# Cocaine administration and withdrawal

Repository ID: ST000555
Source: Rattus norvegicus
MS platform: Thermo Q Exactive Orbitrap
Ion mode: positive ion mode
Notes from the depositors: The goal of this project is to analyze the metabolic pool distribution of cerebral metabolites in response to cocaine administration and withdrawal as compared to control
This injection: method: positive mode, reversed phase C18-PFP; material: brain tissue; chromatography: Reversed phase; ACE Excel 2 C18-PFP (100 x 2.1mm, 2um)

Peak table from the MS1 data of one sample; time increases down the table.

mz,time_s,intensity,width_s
413.9,174,4.2e4,3
857.0,174,4.0e4,3
955.8,174,3.8e4,7
916.4,174,3.6e4,7
755.7,174,1.1e5,3
486.6,174,9.1e4,2
937.9,174,6.1e4,3
665.6,174,5.8e4,6
807.3,174,5.5e4,6
953.5,174,5.4e4,2
688.7,174,5.1e4,5
919.4,174,5.0e4,3
687.8,174,4.6e4,8
939.3,174,4.4e4,2
942.1,174,4.2e4,5
872.0,174,4.2e4,3
952.4,174,4.1e4,2
413.4,174,3.8e4,3
858.7,174,3.7e4,5
555.0,174,3.7e4,3
887.5,174,3.6e4,4
277.2,174,3.3e4,2
927.2,174,2.9e4,4
658.7,174,2.8e4,4
981.6,174,2.8e4,3
944.7,174,2.6e4,4
439.8,174,1.1e5,2
540.9,174,1.1e5,2
900.3,174,1.1e5,3
441.9,174,8.6e4,2
935.7,174,6.5e4,4
997.1,174,5.7e4,3
824.2,174,4.7e4,6
836.3,174,4.5e4,6
659.8,174,4.4e4,5
988.7,174,4.3e4,3
875.3,174,4.0e4,3
983.7,174,4.0e4,5
694.7,174,3.9e4,4
300.2,174,3.5e4,2
